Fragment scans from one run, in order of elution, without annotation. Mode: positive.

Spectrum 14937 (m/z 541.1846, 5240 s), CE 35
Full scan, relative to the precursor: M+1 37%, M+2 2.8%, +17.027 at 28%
202.951; 27.5
270.838; 36.0
271.993; 51.1
295.297; 32.6
311.096; 30.1
406.936; 27.9
467.352; 36.3
481.334; 33.5
496.386; 30.2
523.360; 100.0

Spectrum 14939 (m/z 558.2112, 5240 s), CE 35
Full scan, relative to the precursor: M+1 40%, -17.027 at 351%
267.147; 27.2
413.213; 23.9
424.813; 23.3
466.370; 27.4
523.464; 28.6
529.549; 29.1
531.222; 24.9
539.306; 100.0
540.274; 69.3
540.949; 25.8

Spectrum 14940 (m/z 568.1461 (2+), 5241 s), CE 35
203.083; 33.3
270.968; 18.2
330.872; 41.0
364.716; 38.9
398.765; 62.3
432.773; 86.1
499.673; 15.8
533.670; 100.0
795.957; 43.5
796.886; 39.0

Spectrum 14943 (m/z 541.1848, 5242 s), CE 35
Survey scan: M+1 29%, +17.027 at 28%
272.316; 47.5
293.302; 55.6
337.273; 43.2
406.657; 42.8
411.354; 62.3
481.151; 60.0
483.236; 48.2
507.266; 53.8
523.335; 100.0
524.421; 45.7

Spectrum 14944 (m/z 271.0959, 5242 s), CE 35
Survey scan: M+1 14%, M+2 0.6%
203.143; 10.4
204.014; 47.9
205.024; 100.0

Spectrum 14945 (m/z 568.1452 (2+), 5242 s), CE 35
203.120; 36.2
271.016; 22.7
330.887; 42.4
364.436; 16.9
365.046; 27.3
398.793; 62.5
432.719; 100.0
533.647; 93.0
796.157; 46.5
796.974; 35.9

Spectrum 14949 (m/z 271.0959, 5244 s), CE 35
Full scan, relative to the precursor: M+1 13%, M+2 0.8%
203.019; 7.5
204.035; 47.9
204.982; 100.0

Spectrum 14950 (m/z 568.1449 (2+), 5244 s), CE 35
202.964; 29.1
270.936; 16.0
330.950; 46.2
364.979; 30.7
398.773; 59.1
432.809; 100.0
499.815; 13.1
533.659; 88.3
795.946; 35.8
796.888; 40.3

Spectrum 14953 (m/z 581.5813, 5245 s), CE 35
287.006; 43.0
353.416; 18.8
411.944; 18.8
413.166; 27.8
417.099; 28.2
446.051; 33.5
507.250; 26.7
521.192; 68.8
545.023; 20.9
563.112; 100.0

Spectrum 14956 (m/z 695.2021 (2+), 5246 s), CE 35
390.851; 1.1
434.409; 1.8
525.991; 4.5
560.094; 100.0
565.221; 1.7
603.758; 1.1
635.336; 2.0
651.382; 1.2
676.401; 3.8
677.342; 2.3

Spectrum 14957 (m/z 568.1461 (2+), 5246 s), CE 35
203.010; 24.3
270.912; 14.8
330.962; 28.8
364.912; 32.0
398.885; 54.2
433.017; 100.0
533.768; 61.7
796.009; 22.8
796.909; 36.5
797.991; 12.4

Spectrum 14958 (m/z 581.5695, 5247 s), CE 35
287.119; 42.0
295.310; 25.0
393.343; 50.9
445.908; 53.9
467.349; 28.4
507.236; 35.0
521.413; 85.7
523.293; 48.4
535.306; 26.0
563.143; 100.0

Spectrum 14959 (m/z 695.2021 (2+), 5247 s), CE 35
526.047; 3.4
559.979; 100.0
560.692; 6.2

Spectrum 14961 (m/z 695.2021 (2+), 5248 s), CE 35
491.771; 1.1
520.778; 1.4
525.914; 6.9
560.089; 100.0
636.259; 1.3
676.380; 2.2

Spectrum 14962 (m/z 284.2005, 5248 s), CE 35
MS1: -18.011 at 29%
130.057; 26.2
156.017; 36.6
157.000; 100.0
158.126; 8.0
186.170; 9.7
199.074; 7.6
200.090; 19.4
242.212; 6.9
256.169; 39.4
266.206; 9.7

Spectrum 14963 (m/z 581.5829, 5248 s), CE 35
293.068; 45.6
435.474; 44.9
477.314; 38.5
479.315; 44.8
493.386; 64.3
507.368; 61.8
521.398; 82.8
545.345; 58.2
562.802; 100.0
563.428; 50.5

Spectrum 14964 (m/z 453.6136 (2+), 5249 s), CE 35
201.993; 3.6
323.368; 6.9
353.280; 5.2
379.407; 5.6
393.295; 13.5
395.409; 7.3
412.049; 100.0
429.799; 6.9
435.288; 17.4
636.975; 4.3

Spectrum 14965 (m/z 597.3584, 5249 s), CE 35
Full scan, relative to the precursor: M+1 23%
327.363; 37.7
428.254; 10.8
461.998; 100.0
465.067; 7.1
525.062; 8.5
529.134; 25.8
537.299; 16.6
563.485; 10.4
578.706; 7.8
579.438; 18.2

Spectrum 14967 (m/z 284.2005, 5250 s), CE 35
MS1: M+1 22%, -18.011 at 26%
130.023; 23.2
156.091; 36.1
157.075; 100.0
158.029; 9.5
167.996; 6.1
186.127; 13.3
199.144; 8.9
200.181; 17.4
256.180; 36.4
266.183; 7.2

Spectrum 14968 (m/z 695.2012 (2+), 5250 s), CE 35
425.044; 1.5
493.363; 1.3
526.154; 7.7
533.538; 1.3
560.020; 100.0
579.188; 1.1
634.780; 1.7
658.511; 2.0
676.305; 1.2
677.398; 5.0

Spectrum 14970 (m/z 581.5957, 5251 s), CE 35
337.202; 38.9
341.015; 19.5
349.215; 16.3
407.212; 19.7
437.157; 26.1
446.160; 45.9
477.121; 24.7
507.295; 22.2
521.296; 39.1
563.224; 100.0

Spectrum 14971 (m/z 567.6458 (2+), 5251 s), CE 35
203.002; 28.1
271.038; 15.0
330.496; 22.8
364.436; 21.2
398.357; 25.3
432.067; 21.6
432.779; 26.4
499.401; 15.6
533.472; 100.0
795.969; 50.7

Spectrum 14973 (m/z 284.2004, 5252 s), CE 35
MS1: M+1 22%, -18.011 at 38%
130.065; 21.9
155.996; 33.4
157.010; 100.0
158.036; 7.5
186.146; 12.6
199.100; 8.0
200.151; 15.3
256.264; 36.9
266.138; 7.5
284.196; 16.7

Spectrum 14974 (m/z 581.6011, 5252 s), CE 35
293.164; 20.8
409.342; 28.5
411.099; 18.7
446.146; 49.9
449.142; 33.7
521.376; 48.6
523.307; 21.0
536.950; 41.0
545.601; 33.4
563.292; 100.0

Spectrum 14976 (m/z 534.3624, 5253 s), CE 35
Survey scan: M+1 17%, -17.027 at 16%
203.064; 14.5
318.118; 25.8
327.408; 23.1
355.089; 25.1
364.366; 22.5
398.437; 21.1
399.131; 32.8
449.031; 18.1
498.971; 18.5
516.349; 100.0

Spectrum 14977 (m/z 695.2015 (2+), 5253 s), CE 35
526.079; 1.5
560.085; 100.0

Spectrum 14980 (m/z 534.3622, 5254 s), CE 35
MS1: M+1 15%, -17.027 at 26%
195.107; 15.3
227.214; 13.1
398.847; 18.6
408.359; 13.6
465.506; 13.7
475.377; 21.1
488.722; 15.8
499.386; 22.4
500.002; 16.8
516.481; 100.0

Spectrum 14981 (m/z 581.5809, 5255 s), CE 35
287.094; 77.1
397.331; 75.1
405.153; 41.2
411.123; 73.1
485.495; 41.1
497.406; 47.3
512.952; 72.0
521.406; 86.9
523.321; 58.9
563.257; 100.0

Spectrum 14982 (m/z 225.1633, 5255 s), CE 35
129.037; 28.0
141.020; 65.0
153.103; 22.3
154.047; 29.2
155.036; 100.0
168.075; 17.1
169.027; 81.7
183.105; 57.5
196.106; 17.3
197.179; 25.8

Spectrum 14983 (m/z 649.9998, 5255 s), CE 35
223.143; 22.5
371.214; 22.6
513.911; 24.6
514.916; 29.7
561.173; 42.7
590.896; 22.5
593.412; 42.6
605.510; 20.4
631.460; 100.0
632.621; 22.4

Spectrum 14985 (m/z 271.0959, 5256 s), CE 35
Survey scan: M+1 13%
202.971; 100.0

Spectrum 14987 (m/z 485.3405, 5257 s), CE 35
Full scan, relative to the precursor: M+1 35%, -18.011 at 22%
341.307; 21.5
343.245; 37.5
357.301; 37.3
359.306; 21.2
373.286; 25.1
386.323; 29.1
387.394; 39.0
401.413; 26.1
457.530; 47.5
467.460; 100.0

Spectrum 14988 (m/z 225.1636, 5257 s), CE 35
117.025; 13.7
129.042; 25.4
141.001; 56.3
153.042; 23.1
154.000; 28.8
155.006; 100.0
167.078; 12.3
169.008; 51.5
183.017; 36.4
197.184; 16.3

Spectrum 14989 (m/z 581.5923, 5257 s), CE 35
287.286; 55.9
411.237; 25.7
446.145; 25.6
467.296; 25.0
491.838; 23.8
507.267; 36.8
521.300; 50.6
523.276; 40.5
563.307; 100.0
564.518; 25.3

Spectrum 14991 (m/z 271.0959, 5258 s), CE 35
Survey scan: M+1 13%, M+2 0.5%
203.002; 100.0

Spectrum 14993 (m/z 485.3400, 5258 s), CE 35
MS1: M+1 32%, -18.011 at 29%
245.141; 14.6
331.277; 30.4
343.171; 38.3
357.200; 24.5
369.364; 18.6
386.294; 22.9
387.285; 39.6
401.490; 22.3
457.416; 65.6
467.452; 100.0

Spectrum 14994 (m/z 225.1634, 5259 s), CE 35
116.933; 14.1
129.082; 26.3
140.994; 59.1
153.093; 21.2
154.046; 29.1
155.003; 100.0
168.094; 15.1
169.078; 61.8
183.079; 41.9
197.163; 15.8

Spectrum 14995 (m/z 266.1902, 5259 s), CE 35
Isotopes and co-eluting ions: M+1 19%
117.008; 23.8
180.113; 19.8
181.126; 42.3
182.108; 84.3
194.107; 62.5
195.140; 100.0
196.146; 46.8
208.084; 52.4
209.099; 16.5
222.011; 22.6

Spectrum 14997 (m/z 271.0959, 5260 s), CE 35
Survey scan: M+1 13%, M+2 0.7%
202.985; 100.0

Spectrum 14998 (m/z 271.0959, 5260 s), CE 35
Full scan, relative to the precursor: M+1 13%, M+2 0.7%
203.014; 46.4
204.091; 100.0

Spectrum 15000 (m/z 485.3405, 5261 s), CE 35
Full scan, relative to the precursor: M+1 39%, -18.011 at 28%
341.363; 26.3
343.312; 39.9
357.326; 36.6
359.261; 38.2
373.331; 29.0
387.226; 42.1
401.321; 22.5
429.458; 25.2
457.403; 70.1
467.324; 100.0

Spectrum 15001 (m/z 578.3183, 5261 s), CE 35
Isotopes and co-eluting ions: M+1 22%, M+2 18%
164.999; 17.3
177.050; 31.6
220.914; 50.3
236.999; 100.0
253.020; 27.3
265.025; 57.7
281.048; 19.8
308.905; 39.5
324.936; 18.4
470.996; 60.8

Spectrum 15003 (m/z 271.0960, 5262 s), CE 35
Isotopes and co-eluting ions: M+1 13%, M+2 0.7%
203.019; 44.4
204.018; 100.0

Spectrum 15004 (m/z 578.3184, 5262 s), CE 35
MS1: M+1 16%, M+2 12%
177.038; 36.3
208.919; 17.1
220.879; 58.2
237.122; 100.0
253.014; 28.7
264.979; 65.2
281.042; 25.1
308.839; 28.1
470.393; 23.8
471.086; 56.0

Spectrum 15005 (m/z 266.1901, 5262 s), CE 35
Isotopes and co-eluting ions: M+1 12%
116.986; 28.8
179.990; 27.4
181.104; 56.1
182.136; 100.0
194.041; 66.2
195.089; 90.8
196.104; 50.1
208.231; 52.7
210.037; 18.8
222.186; 17.6

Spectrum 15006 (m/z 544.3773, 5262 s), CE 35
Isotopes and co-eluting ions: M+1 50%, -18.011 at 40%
293.192; 7.6
372.386; 7.7
416.386; 28.9
431.286; 6.5
434.435; 9.4
485.202; 27.1
498.505; 27.6
509.753; 9.0
526.416; 100.0
527.359; 9.4

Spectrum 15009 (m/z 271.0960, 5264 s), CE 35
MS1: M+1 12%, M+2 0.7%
202.971; 45.0
204.092; 100.0
271.094; 1.1

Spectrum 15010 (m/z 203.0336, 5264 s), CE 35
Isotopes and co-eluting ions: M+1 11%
102.883; 1.7
118.934; 3.1
130.969; 19.0
133.042; 1.2
147.004; 42.3
159.009; 100.0
174.959; 30.2

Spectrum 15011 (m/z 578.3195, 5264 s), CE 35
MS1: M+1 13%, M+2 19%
164.906; 15.8
177.052; 42.0
220.907; 47.3
237.125; 100.0
252.908; 23.5
264.950; 72.0
280.916; 25.9
308.820; 25.8
324.823; 16.1
471.050; 55.7

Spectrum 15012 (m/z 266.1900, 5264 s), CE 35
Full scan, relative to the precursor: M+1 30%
116.984; 23.4
180.060; 20.7
181.112; 50.9
182.020; 95.2
194.050; 85.7
195.065; 100.0
196.101; 64.7
208.136; 44.0
209.108; 18.9
210.154; 22.1

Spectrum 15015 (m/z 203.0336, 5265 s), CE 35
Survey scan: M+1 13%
102.956; 1.9
119.061; 1.4
130.986; 19.5
133.149; 1.2
146.974; 44.8
158.997; 100.0
161.066; 1.3
175.093; 27.2
185.169; 1.3

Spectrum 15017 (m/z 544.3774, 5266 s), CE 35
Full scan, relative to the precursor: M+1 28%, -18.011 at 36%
192.218; 8.5
402.131; 10.2
416.416; 19.4
470.407; 8.1
485.268; 57.4
491.060; 9.1
498.580; 13.2
508.608; 12.1
526.381; 100.0
527.405; 23.4

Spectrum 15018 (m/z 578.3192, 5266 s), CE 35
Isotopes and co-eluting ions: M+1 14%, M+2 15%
177.028; 41.7
220.951; 43.0
237.070; 100.0
238.033; 97.5
264.895; 64.9
265.916; 46.9
281.898; 41.8
308.964; 39.8
470.854; 47.9
471.926; 71.2

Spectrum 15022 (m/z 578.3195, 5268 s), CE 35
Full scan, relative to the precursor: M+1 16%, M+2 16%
177.040; 52.7
220.860; 59.7
237.077; 100.0
238.069; 48.0
252.932; 37.4
264.986; 62.7
308.831; 55.8
470.378; 39.6
471.015; 83.4
471.929; 54.8

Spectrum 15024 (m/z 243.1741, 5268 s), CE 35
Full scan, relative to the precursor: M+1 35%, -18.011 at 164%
80.938; 69.7
90.968; 33.2
107.019; 45.5
116.956; 49.5
131.051; 91.1
140.970; 29.2
145.050; 100.0
159.182; 84.4
173.123; 66.1
225.137; 58.6

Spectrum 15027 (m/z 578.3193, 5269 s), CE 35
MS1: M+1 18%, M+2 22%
176.968; 41.0
220.917; 48.3
237.048; 100.0
238.163; 45.1
264.930; 60.0
265.952; 30.0
280.789; 30.4
308.985; 35.3
470.718; 61.6
472.021; 29.7

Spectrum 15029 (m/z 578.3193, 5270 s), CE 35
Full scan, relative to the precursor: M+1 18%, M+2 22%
221.060; 24.6
239.053; 40.3
269.163; 25.9
287.257; 74.8
312.176; 34.4
341.164; 100.0
392.284; 30.2
410.211; 60.4
439.334; 30.9
482.268; 33.3

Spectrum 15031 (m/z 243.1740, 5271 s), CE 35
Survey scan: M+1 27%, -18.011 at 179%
81.001; 61.5
91.019; 30.9
106.990; 33.3
116.898; 36.1
130.986; 57.1
133.019; 32.6
145.033; 97.4
158.963; 100.0
172.999; 61.6
225.191; 43.8

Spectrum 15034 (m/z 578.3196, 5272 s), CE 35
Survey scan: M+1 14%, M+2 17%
239.088; 60.3
265.071; 30.5
287.228; 91.5
312.201; 44.0
341.181; 100.0
410.240; 54.2
439.329; 36.9
470.891; 31.1
472.925; 31.9
482.257; 30.8

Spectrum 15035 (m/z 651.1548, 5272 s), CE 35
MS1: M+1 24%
271.095; 100.0
313.121; 1.0
367.247; 1.1
403.114; 2.7
433.100; 5.3
475.185; 2.8
501.230; 1.5
519.153; 64.5
565.191; 7.5
633.190; 1.6

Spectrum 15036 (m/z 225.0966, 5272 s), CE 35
128.951; 19.4
141.015; 47.6
153.009; 21.5
154.015; 24.9
155.016; 100.0
167.060; 14.3
168.094; 18.3
169.013; 49.6
183.036; 31.1
197.135; 17.3

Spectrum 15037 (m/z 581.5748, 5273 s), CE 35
287.244; 48.7
288.246; 59.4
312.191; 28.1
341.199; 39.4
342.284; 100.0
393.122; 41.2
410.130; 37.7
411.237; 52.6
521.364; 30.9
563.414; 40.6

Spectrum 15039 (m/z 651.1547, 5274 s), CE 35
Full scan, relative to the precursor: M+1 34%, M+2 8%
225.016; 1.1
271.023; 100.0
313.198; 1.3
403.094; 1.2
433.009; 6.7
475.125; 2.5
501.285; 1.5
519.174; 59.0
565.041; 6.6
632.708; 2.7

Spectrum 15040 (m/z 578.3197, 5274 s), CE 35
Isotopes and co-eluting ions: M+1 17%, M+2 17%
237.103; 23.3
239.105; 34.4
287.157; 77.7
312.317; 28.6
341.162; 100.0
410.122; 70.6
439.308; 34.4
471.165; 19.0
472.170; 27.2
482.093; 28.2

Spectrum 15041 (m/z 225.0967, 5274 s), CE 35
129.088; 25.9
140.980; 58.2
152.982; 23.3
154.032; 32.4
155.015; 100.0
167.012; 16.1
168.029; 14.5
169.012; 57.1
183.026; 34.9
183.990; 17.1

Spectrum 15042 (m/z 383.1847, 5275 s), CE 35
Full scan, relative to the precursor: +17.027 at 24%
177.114; 17.0
217.023; 6.5
235.089; 4.2
265.202; 13.7
297.124; 100.0
323.185; 26.4
325.297; 4.2
351.192; 35.5
364.763; 13.6
365.396; 36.3

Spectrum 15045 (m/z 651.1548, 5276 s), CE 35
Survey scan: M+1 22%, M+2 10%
271.053; 100.0
313.273; 1.6
403.091; 2.4
433.079; 4.4
475.088; 2.5
501.116; 2.3
519.060; 61.5
565.128; 4.7
632.780; 1.7
633.409; 1.2

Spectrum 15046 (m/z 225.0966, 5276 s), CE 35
129.072; 31.4
141.054; 66.2
153.013; 23.3
153.982; 37.5
155.112; 100.0
168.062; 20.2
169.137; 71.3
183.114; 49.5
197.148; 21.6
207.150; 25.0

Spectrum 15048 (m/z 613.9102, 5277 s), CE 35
365.196; 30.4
425.458; 40.0
525.291; 39.5
539.487; 28.2
553.607; 67.3
554.473; 31.8
577.414; 43.5
591.022; 30.3
595.417; 100.0
596.412; 30.9

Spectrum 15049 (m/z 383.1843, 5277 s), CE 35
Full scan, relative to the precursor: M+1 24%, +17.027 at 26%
177.152; 18.3
217.073; 7.5
265.212; 5.0
295.285; 4.7
297.145; 100.0
309.341; 8.3
323.198; 27.4
350.676; 4.6
351.307; 36.6
365.302; 28.8

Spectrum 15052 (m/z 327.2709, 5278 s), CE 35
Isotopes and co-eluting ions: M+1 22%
174.978; 8.5
187.038; 4.6
214.844; 7.5
250.932; 16.3
252.933; 24.2
255.220; 9.3
283.313; 7.2
297.085; 7.9
301.231; 5.5
311.152; 100.0

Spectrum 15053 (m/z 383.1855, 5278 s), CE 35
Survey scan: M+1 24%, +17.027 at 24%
177.067; 24.5
217.020; 8.4
219.120; 6.4
265.107; 7.8
297.196; 100.0
323.209; 20.2
347.137; 7.7
351.151; 34.6
364.224; 10.8
365.317; 50.8

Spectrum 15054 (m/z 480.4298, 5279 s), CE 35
319.035; 5.6
339.346; 91.4
349.174; 20.1
350.392; 8.1
362.371; 8.5
396.943; 4.9
411.133; 4.7
446.328; 7.2
462.383; 100.0
463.285; 18.6

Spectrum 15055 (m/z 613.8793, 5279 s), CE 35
214.274; 31.2
269.137; 40.4
351.342; 37.1
525.184; 37.1
539.338; 34.0
553.465; 42.6
557.279; 31.3
577.213; 29.0
595.447; 100.0
596.473; 37.2

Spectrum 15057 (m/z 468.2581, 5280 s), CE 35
267.290; 30.0
298.357; 25.2
334.280; 30.7
365.351; 36.8
368.269; 25.2
407.186; 27.8
409.499; 33.5
418.071; 37.2
450.219; 78.0
451.177; 100.0

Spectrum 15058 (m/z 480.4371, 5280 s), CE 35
339.283; 100.0
349.411; 6.2
381.177; 6.3
422.779; 6.0
434.406; 4.6
437.940; 5.1
445.392; 7.2
462.249; 30.2
463.077; 9.6
471.567; 5.3

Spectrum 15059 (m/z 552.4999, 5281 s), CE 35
294.294; 6.9
306.202; 7.0
345.293; 4.5
411.197; 100.0
411.822; 4.3
478.162; 4.8
491.040; 4.0
522.331; 4.8
534.371; 22.3
535.239; 5.4

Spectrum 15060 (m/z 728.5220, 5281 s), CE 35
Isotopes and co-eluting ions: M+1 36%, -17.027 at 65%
475.561; 27.1
513.407; 29.0
531.087; 35.5
599.482; 62.3
660.512; 26.2
669.629; 56.3
687.482; 32.0
692.670; 29.9
710.386; 100.0
711.195; 69.9

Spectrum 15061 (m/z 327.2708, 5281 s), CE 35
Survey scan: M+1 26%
174.968; 7.9
196.978; 6.8
249.279; 7.4
250.895; 27.3
253.030; 26.5
255.197; 17.7
269.247; 6.9
283.095; 5.9
297.052; 10.5
311.172; 100.0

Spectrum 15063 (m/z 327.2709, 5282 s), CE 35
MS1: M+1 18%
174.979; 6.6
250.948; 18.9
252.958; 23.4
255.211; 15.6
265.214; 6.1
271.046; 9.1
283.019; 8.0
293.174; 8.7
297.093; 5.8
311.242; 100.0

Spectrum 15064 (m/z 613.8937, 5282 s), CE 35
295.207; 23.8
451.503; 21.0
465.567; 31.9
525.131; 31.4
539.082; 20.4
541.560; 31.9
555.376; 22.7
578.404; 20.9
595.191; 100.0
596.244; 39.1

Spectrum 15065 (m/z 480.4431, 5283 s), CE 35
307.797; 9.8
339.333; 100.0
348.122; 8.3
350.387; 7.2
419.313; 16.1
420.269; 11.1
443.516; 7.3
461.924; 18.8
462.537; 31.6
463.422; 15.7

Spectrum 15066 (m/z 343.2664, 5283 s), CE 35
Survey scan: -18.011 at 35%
122.990; 4.1
137.101; 2.0
175.174; 2.0
212.902; 2.3
301.288; 2.1
307.216; 8.2
314.386; 3.0
324.310; 7.3
325.274; 100.0
326.275; 2.2

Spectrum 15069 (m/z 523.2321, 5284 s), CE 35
177.160; 1.3
183.980; 100.0
184.978; 6.0
223.060; 1.1
337.239; 1.4
338.313; 3.9
365.285; 1.2
463.214; 2.9
504.377; 53.3
505.425; 30.2

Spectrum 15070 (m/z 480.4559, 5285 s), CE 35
168.911; 5.7
339.254; 100.0
358.220; 6.3
372.924; 11.0
379.449; 7.7
419.174; 8.1
420.269; 6.1
436.245; 10.5
461.737; 5.4
462.359; 43.1

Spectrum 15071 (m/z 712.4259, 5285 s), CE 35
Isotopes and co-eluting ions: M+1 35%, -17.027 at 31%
307.180; 18.6
367.355; 7.0
515.393; 60.6
532.496; 8.8
533.144; 9.0
581.357; 6.2
599.446; 62.7
600.579; 100.0
693.686; 10.8
694.504; 7.3

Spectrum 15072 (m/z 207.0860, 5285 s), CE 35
88.928; 20.1
129.013; 29.4
133.039; 53.1
145.009; 40.3
146.991; 27.8
151.036; 98.7
175.182; 20.9
176.027; 82.7
177.036; 25.0
189.101; 100.0

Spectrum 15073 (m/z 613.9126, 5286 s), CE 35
307.166; 39.5
321.399; 34.8
423.506; 88.8
481.221; 74.0
483.574; 56.8
544.712; 41.0
553.359; 49.1
581.632; 35.1
595.092; 100.0
596.075; 89.0

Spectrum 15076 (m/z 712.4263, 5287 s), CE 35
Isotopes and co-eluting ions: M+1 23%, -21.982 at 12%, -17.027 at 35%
283.315; 12.8
307.172; 13.5
515.384; 96.6
532.254; 11.0
532.963; 8.6
533.597; 4.6
599.452; 59.6
600.440; 100.0
631.523; 6.3
693.470; 8.0

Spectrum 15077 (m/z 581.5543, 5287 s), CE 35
270.040; 38.3
287.180; 71.5
288.309; 54.6
342.214; 100.0
410.270; 33.8
411.285; 55.9
521.356; 80.5
535.362; 40.5
563.214; 72.9
564.092; 34.2

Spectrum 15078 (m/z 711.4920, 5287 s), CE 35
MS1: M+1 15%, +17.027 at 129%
409.428; 2.2
497.479; 2.4
509.694; 2.9
541.134; 2.2
563.359; 4.7
599.462; 100.0
651.196; 4.0
675.341; 3.4
693.408; 6.3
694.213; 2.3

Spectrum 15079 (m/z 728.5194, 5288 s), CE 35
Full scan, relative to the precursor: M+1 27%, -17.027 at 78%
271.292; 21.0
318.392; 20.9
410.880; 22.0
560.453; 25.1
599.520; 82.8
682.372; 38.3
684.471; 36.8
709.770; 21.1
710.608; 60.7
711.423; 100.0

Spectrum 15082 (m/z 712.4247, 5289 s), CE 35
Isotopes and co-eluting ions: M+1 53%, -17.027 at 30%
283.235; 12.0
307.178; 19.8
515.398; 100.0
532.390; 13.3
533.272; 7.2
563.449; 5.8
599.599; 65.2
600.643; 73.8
693.484; 9.4
694.634; 14.8

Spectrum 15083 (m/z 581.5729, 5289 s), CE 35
287.199; 87.8
341.231; 73.2
342.285; 100.0
439.945; 64.1
463.509; 33.0
465.254; 29.9
473.577; 35.4
521.374; 76.0
545.164; 45.3
563.234; 93.6

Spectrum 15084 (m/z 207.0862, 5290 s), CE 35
88.990; 25.4
128.931; 21.9
133.033; 58.2
145.029; 29.1
146.877; 23.4
151.084; 100.0
176.076; 62.5
177.086; 18.1
179.031; 12.8
189.069; 91.3

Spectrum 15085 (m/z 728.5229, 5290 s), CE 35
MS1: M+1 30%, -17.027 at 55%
318.060; 17.3
457.403; 30.4
493.172; 25.6
599.578; 58.9
675.393; 21.7
691.533; 18.1
692.486; 40.1
693.097; 18.7
710.105; 62.0
711.098; 100.0

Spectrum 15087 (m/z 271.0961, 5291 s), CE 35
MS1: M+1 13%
202.989; 100.0

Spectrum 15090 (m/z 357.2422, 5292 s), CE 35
177.079; 7.6
191.060; 40.6
241.178; 7.4
257.079; 25.7
259.144; 34.9
273.279; 14.1
287.157; 7.6
301.238; 10.1
308.235; 7.6
339.221; 100.0

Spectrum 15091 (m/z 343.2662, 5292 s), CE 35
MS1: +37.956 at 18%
109.135; 2.2
122.989; 2.2
137.014; 1.7
163.103; 1.7
175.056; 1.8
247.237; 2.1
249.004; 2.1
301.257; 2.8
307.266; 5.0
325.243; 100.0

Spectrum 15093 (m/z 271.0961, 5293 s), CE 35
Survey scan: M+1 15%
203.000; 100.0

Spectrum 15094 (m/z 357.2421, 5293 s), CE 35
149.150; 10.0
191.049; 66.3
205.144; 12.3
241.276; 15.6
257.235; 29.6
259.024; 48.0
273.217; 20.9
283.106; 12.9
338.748; 23.2
339.398; 100.0

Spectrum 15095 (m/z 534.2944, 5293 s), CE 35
164.948; 16.3
206.981; 14.0
209.032; 28.3
220.816; 15.3
237.122; 59.4
265.118; 13.7
281.023; 21.4
424.811; 18.2
426.848; 100.0
516.438; 18.7

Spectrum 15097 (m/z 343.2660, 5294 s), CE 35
109.081; 2.1
123.119; 3.1
136.980; 1.6
175.107; 2.5
245.019; 2.3
269.108; 1.7
297.090; 1.8
301.160; 2.4
307.165; 5.9
325.152; 100.0

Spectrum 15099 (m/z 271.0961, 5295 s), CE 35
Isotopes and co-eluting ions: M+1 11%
203.005; 100.0
215.084; 1.0

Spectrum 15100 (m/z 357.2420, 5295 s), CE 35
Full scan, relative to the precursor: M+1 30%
149.065; 20.0
177.077; 15.3
191.087; 85.3
205.117; 16.3
241.227; 17.6
257.216; 30.0
259.008; 78.1
273.113; 33.3
301.171; 12.9
339.360; 100.0

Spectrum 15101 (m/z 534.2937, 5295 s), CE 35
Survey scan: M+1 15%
165.018; 20.4
208.998; 21.8
221.000; 17.2
237.087; 44.8
265.039; 8.8
280.955; 28.4
296.785; 10.2
308.930; 17.4
425.001; 21.1
426.967; 100.0

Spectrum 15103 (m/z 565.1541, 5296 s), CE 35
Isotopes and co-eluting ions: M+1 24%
271.020; 100.0
403.197; 4.9
433.112; 49.3
504.554; 2.7
505.223; 2.3
529.031; 1.0
546.261; 1.9
547.397; 3.3

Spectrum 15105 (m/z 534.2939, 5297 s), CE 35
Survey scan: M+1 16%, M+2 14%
164.950; 15.5
209.001; 24.0
237.085; 62.3
265.044; 19.6
280.939; 26.9
308.905; 15.8
324.931; 16.0
424.948; 24.7
426.148; 17.8
426.896; 100.0

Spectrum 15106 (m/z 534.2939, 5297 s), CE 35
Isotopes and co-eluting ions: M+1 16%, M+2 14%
165.005; 31.3
209.932; 26.0
237.122; 39.1
238.110; 57.9
281.191; 25.7
282.094; 39.2
425.904; 30.4
427.021; 75.9
427.953; 100.0
517.400; 40.8

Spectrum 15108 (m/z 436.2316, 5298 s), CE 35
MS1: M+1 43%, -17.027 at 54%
320.138; 8.4
329.120; 11.2
341.409; 9.1
347.761; 8.5
350.953; 9.4
362.277; 14.8
377.299; 9.8
401.060; 48.2
418.457; 100.0
419.202; 61.9

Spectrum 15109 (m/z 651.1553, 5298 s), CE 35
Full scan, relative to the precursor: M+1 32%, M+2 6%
271.091; 100.0
272.074; 74.2
434.211; 5.5
518.484; 4.3
519.248; 25.9
520.217; 90.4
565.971; 7.2
591.678; 4.5
615.571; 3.5
633.666; 10.4

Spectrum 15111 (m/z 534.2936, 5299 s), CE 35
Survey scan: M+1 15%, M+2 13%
165.017; 21.3
209.047; 22.3
221.068; 21.4
237.079; 49.0
238.138; 57.4
281.982; 29.1
425.926; 32.9
427.203; 73.7
428.029; 100.0
517.452; 30.4

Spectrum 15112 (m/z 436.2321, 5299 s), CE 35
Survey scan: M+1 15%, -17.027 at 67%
290.329; 13.1
309.687; 17.2
352.178; 22.4
378.385; 17.8
400.175; 14.1
401.273; 57.3
402.159; 13.2
417.326; 11.5
418.422; 100.0
419.108; 96.6

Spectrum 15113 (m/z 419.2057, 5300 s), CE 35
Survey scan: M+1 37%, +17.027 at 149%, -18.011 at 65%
150.960; 31.0
206.918; 16.1
230.979; 48.6
323.197; 17.1
329.282; 17.8
345.157; 15.8
361.398; 26.3
391.369; 16.3
400.259; 27.2
401.366; 100.0

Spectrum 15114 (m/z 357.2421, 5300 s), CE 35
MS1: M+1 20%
151.018; 8.1
191.099; 26.5
192.113; 30.7
242.206; 11.6
257.242; 13.3
258.153; 24.3
260.233; 35.7
273.239; 8.2
274.244; 20.7
340.312; 100.0

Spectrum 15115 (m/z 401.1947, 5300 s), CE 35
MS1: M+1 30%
155.021; 59.3
167.106; 36.0
169.102; 46.8
211.159; 32.6
283.163; 35.2
313.260; 81.7
317.105; 65.3
331.222; 39.8
355.278; 38.4
383.189; 100.0

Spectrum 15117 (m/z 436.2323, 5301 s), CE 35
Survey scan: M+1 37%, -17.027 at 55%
168.935; 6.2
275.299; 10.2
333.364; 5.8
378.312; 5.7
400.212; 6.9
401.156; 41.7
404.209; 8.9
417.280; 27.5
418.361; 92.0
419.054; 100.0

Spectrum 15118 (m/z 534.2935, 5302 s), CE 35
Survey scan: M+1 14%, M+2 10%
164.946; 23.3
208.785; 28.6
209.926; 17.6
237.042; 32.4
238.064; 41.3
280.831; 22.0
281.898; 21.2
425.954; 20.6
427.057; 48.4
428.003; 100.0

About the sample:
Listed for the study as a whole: Petroselinum crispum, blank sample
Acquired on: LTQ-FT (Thermo Fisher Scientific)
Sample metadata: cultivar: Paramount; treatment: greenhouse grown; tissue: shoot; organism: Petroselinum crispum
Title: LC-MS analysis of parsley
